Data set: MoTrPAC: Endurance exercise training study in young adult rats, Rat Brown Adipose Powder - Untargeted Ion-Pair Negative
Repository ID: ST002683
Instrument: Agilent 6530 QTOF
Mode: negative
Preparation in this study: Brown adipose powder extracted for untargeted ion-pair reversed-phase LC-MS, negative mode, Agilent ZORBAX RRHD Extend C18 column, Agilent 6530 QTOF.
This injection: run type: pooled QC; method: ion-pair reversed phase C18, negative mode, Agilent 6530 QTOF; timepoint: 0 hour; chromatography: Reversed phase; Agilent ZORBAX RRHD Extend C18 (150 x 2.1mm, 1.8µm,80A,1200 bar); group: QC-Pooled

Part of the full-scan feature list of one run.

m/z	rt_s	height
1089.185	604	7.2e3
1111.166	604	5.1e3
389.078	604	3.0e3
706.121	605	6.2e3
246.017	605	3.5e3
611.144	606	6.3e3
916.212	607	2.9e3
720.143	607	2.4e3
443.124	608	2.7e3
803.839	608	2.7e3
219.978	608	2.4e3
338.989	611	3.5e3
399.101	612	8.8e3
644.147	612	2.8e3
280.159	612	2.4e3
455.097	613	1.1e4
964.229	613	3.6e3
540.075	613	2.4e3
124.984	614	5.6e3
467.182	614	3.0e3
422.088	618	4.7e3
316.921	619	3.5e3
141.017	619	3.1e3
326.193	620	4.2e3
225.927	622	4.0e3
443.251	622	2.8e3
345.135	623	7.8e3
403.008	625	4.6e3
854.044	625	2.8e3
521.983	626	1.0e4
388.061	626	8.2e3
410.043	626	5.8e3
832.061	626	3.7e3
143.991	626	3.0e3
495.020	626	3.0e3
629.156	626	2.7e3
481.977	626	2.4e3
161.913	630	2.8e3
493.107	630	2.3e3
462.066	632	4.3e3
486.876	632	3.9e3
484.048	632	2.2e3
571.853	633	3.6e3
713.256	634	1.2e4
515.089	634	1.0e4
798.234	634	6.6e3
600.066	634	6.2e3
874.111	634	4.6e3
509.140	634	4.3e3
512.114	634	4.2e3
896.091	634	3.8e3
401.899	634	3.4e3
685.044	634	3.3e3
795.261	634	3.2e3
130.944	634	3.1e3
883.212	634	2.8e3
594.048	634	2.8e3
506.095	634	2.6e3
1081.378	634	2.6e3
634.930	635	7.4e3
770.021	635	2.2e3
719.907	636	6.7e3
804.885	636	3.8e3
543.965	636	3.6e3
1034.966	636	3.5e3
628.927	636	3.4e3
697.924	636	3.1e3
1056.949	636	3.0e3
889.862	636	2.6e3
589.921	636	2.4e3
231.944	636	2.4e3
443.125	637	1.1e4
504.943	637	4.0e3
549.953	637	3.1e3
792.945	638	8.0e3
347.149	638	6.7e3
877.924	638	3.5e3
1195.932	638	2.7e3
962.901	638	2.5e3
981.019	638	2.3e3
411.147	638	2.2e3
871.907	638	2.2e3
1129.987	639	1.0e4
1151.967	639	7.0e3
701.950	639	4.5e3
1173.948	639	4.3e3
679.969	639	3.3e3
786.930	639	2.9e3
1145.968	639	2.8e3
1084.979	639	2.3e3
1159.061	640	1.2e4
1086.022	640	1.1e4
878.078	640	3.5e3
698.983	640	2.5e3
1123.992	640	2.4e3
793.100	641	9.9e3
1193.135	641	3.1e3
963.059	641	2.6e3
832.099	642	3.8e3
828.114	644	3.8e3
593.020	645	3.6e3
1035.174	646	5.9e3
976.087	646	5.8e3
507.993	646	2.5e3
904.105	646	2.3e3
1061.065	647	2.3e3
634.929	653	5.4e3
755.074	653	4.0e3
621.037	653	3.5e3
728.152	654	1.2e4
766.065	654	1.1e4
776.110	654	3.3e3
1100.912	654	3.2e3
628.914	655	5.7e3
549.953	655	4.6e3
217.003	655	2.3e3
713.169	655	2.2e3
1057.950	656	6.2e3
624.906	656	4.6e3
989.957	656	2.7e3
625.940	656	2.7e3
1094.897	656	2.6e3
1072.914	657	8.2e3
1053.941	657	3.7e3
521.007	658	6.7e3
561.908	658	5.9e3
1042.950	658	4.2e3
623.922	658	2.8e3
1023.977	658	2.3e3
652.046	659	1.2e4
885.112	659	9.8e3
1068.904	659	9.3e3
771.947	659	4.3e3
1070.902	659	3.8e3
1159.041	659	3.2e3
1028.002	659	3.1e3
1035.467	659	2.8e3
789.453	659	2.4e3
1028.983	659	2.2e3
241.085	660	2.4e3
1058.949	660	2.2e3
835.041	661	5.0e3
618.923	661	3.6e3
1063.903	661	3.3e3
532.445	661	2.7e3
576.911	661	2.7e3
1045.957	661	2.5e3
1069.907	662	2.8e3
590.930	663	9.3e3
1087.878	663	7.2e3
739.203	663	5.0e3
748.115	663	2.9e3
1078.930	664	9.0e3
824.181	664	2.6e3
1100.911	665	4.6e3
643.880	665	4.0e3
1109.859	665	2.6e3
634.930	666	8.3e3
462.191	666	5.7e3
426.022	666	4.3e3
1122.892	666	3.0e3
804.885	667	3.9e3
719.907	668	5.0e3
697.924	668	2.8e3
146.966	669	1.1e4
749.925	670	6.6e3
889.863	670	3.0e3
974.839	671	2.3e3
194.988	672	1.0e4
395.149	672	5.8e3
187.007	672	5.2e3
161.913	672	4.4e3
459.194	672	4.2e3
571.853	672	2.9e3
749.248	672	2.3e3
99.926	673	3.2e3
379.297	673	2.8e3
656.831	673	2.5e3
112.985	673	2.5e3
115.921	674	8.2e3
241.011	674	3.8e3
792.175	674	3.6e3
823.114	674	3.5e3
486.876	674	3.0e3
401.899	674	3.0e3
231.943	674	2.3e3
128.950	674	2.3e3
800.145	675	9.0e3
951.134	675	7.6e3
63.993	675	6.5e3
62.988	675	3.3e3
130.992	675	3.1e3
822.125	675	2.5e3
1146.069	676	7.7e3
100.934	676	7.4e3
116.928	676	4.5e3
1042.223	676	4.0e3
945.133	676	2.6e3
126.988	677	4.5e3
125.984	677	2.8e3
561.541	678	5.7e3
226.995	678	4.3e3
1097.634	679	7.7e3
546.075	679	7.5e3
1108.625	679	3.3e3
1129.091	679	2.8e3
1093.659	680	1.2e4
1104.149	680	7.0e3
1159.103	680	6.1e3
1104.650	680	4.6e3
1115.641	680	4.0e3
1131.106	680	3.3e3
940.621	682	9.8e3
1014.151	682	5.9e3
784.147	682	2.2e3
951.615	683	3.5e3
852.140	684	7.2e3
1171.644	684	6.6e3
1182.634	684	6.2e3
382.549	684	5.3e3
999.317	684	5.1e3
1193.623	684	4.0e3
799.081	684	3.1e3
867.043	684	2.8e3
886.059	684	2.5e3
399.321	685	7.4e3
889.026	685	2.3e3
339.300	686	5.1e3
957.268	686	2.6e3
1064.998	687	7.0e3
402.296	687	5.5e3
1149.974	687	3.5e3
634.929	688	2.8e3
415.210	688	2.5e3
915.077	690	8.0e3
549.167	690	3.3e3
1191.989	690	3.0e3
852.092	691	8.1e3
937.058	691	7.7e3
1022.036	691	6.0e3
1107.015	691	3.6e3
432.180	691	2.8e3
1055.345	692	3.7e3
366.265	692	1.1e4
369.240	692	2.6e3
818.012	694	5.3e3
866.157	695	5.1e3
116.928	696	3.3e3
1122.187	699	1.2e4
1144.169	699	4.5e3
343.260	699	3.0e3
1166.151	699	2.8e3
357.311	700	3.4e3
560.590	700	3.2e3
477.184	701	6.2e3
168.989	701	5.3e3
784.148	704	1.2e4
485.334	705	3.1e3
756.183	706	4.0e3
339.301	707	1.0e4
725.117	709	7.7e3
822.133	710	3.8e3
259.002	710	2.9e3
1166.697	711	2.4e3
741.809	712	7.0e3
996.742	713	4.0e3
180.989	714	3.0e3
571.854	715	7.2e3
401.899	715	6.5e3
244.986	715	5.1e3
357.312	715	4.3e3
486.876	716	8.2e3
826.786	716	5.3e3
656.831	717	6.7e3
911.764	717	4.4e3
1081.721	717	2.6e3
343.260	718	5.2e3
141.017	719	5.2e3
509.191	719	2.6e3
143.992	720	3.4e3
305.023	720	2.5e3
465.988	721	3.8e3
299.007	722	8.2e3
456.998	722	3.6e3
468.962	722	2.5e3
219.978	723	9.9e3
310.905	723	7.0e3
222.952	723	6.7e3
374.993	723	5.3e3
463.015	723	4.4e3
814.754	723	2.7e3
899.731	723	2.4e3
459.972	723	2.3e3
386.959	723	2.2e3
381.010	724	6.7e3
383.985	724	4.9e3
301.981	724	4.8e3
377.967	724	4.0e3
644.798	724	3.0e3
559.819	724	2.3e3
984.707	725	2.6e3
474.842	725	2.3e3
395.882	726	6.3e3
729.776	726	2.8e3
432.272	727	7.7e3
650.815	727	5.4e3
565.838	727	5.4e3
243.900	727	2.3e3
770.199	728	2.8e3
858.132	730	7.2e3
889.062	730	2.9e3
820.770	731	3.9e3
480.860	732	3.9e3
735.792	733	4.2e3
389.241	735	4.3e3
119.036	736	2.2e3
430.329	737	4.7e3
848.151	737	3.5e3
427.355	738	2.5e3
242.176	738	2.3e3
386.229	739	2.7e3
276.993	740	2.6e3
210.150	742	7.1e3
408.056	742	3.8e3
905.747	742	3.3e3
990.724	742	2.9e3
431.025	743	2.4e3
483.017	744	2.2e3
527.029	745	2.3e3
872.147	747	3.5e3
414.261	748	1.1e4
924.126	748	3.8e3
1009.102	748	3.0e3
463.023	748	3.0e3
839.148	748	2.8e3
1094.080	749	3.1e3
473.027	751	2.3e3
373.013	752	2.3e3
294.986	754	3.0e3
595.029	756	2.5e3
511.021	756	2.2e3
599.261	758	3.8e3
510.253	758	3.5e3
597.037	758	2.3e3
597.246	759	6.4e3
682.223	759	3.3e3
484.375	759	3.2e3
760.478	759	3.2e3
454.050	760	3.2e3
387.024	761	3.1e3
589.038	761	2.3e3
465.024	762	2.9e3
449.018	762	2.8e3
411.020	762	2.6e3
521.030	762	2.2e3
525.282	763	2.7e3
543.030	763	2.7e3
391.006	763	2.6e3
423.010	764	3.8e3
431.024	764	2.4e3
459.019	764	2.3e3
1075.703	764	2.3e3
343.260	765	2.6e3
447.021	766	3.1e3
433.021	766	2.8e3
497.031	767	2.8e3
607.038	767	2.4e3
405.015	768	3.1e3
397.012	768	2.3e3
383.011	768	2.3e3
531.023	769	3.5e3
505.023	769	3.3e3
515.027	769	2.7e3
509.035	769	2.4e3
403.013	769	2.2e3
886.161	770	3.9e3
451.029	770	2.9e3
495.028	770	2.9e3
479.026	770	2.5e3
485.022	770	2.3e3
633.040	770	2.2e3
864.180	771	1.0e4
465.024	771	2.7e3
419.017	771	2.6e3
527.033	772	3.0e3
431.287	772	2.7e3
409.004	772	2.6e3
469.024	773	3.8e3
539.033	773	3.2e3
467.021	773	3.0e3
493.027	773	2.8e3
425.339	773	2.5e3
725.035	773	2.4e3
473.016	774	3.3e3
533.026	774	2.9e3
509.026	774	2.8e3
503.017	774	2.8e3
687.033	774	2.4e3
491.020	774	2.3e3
401.337	775	3.7e3
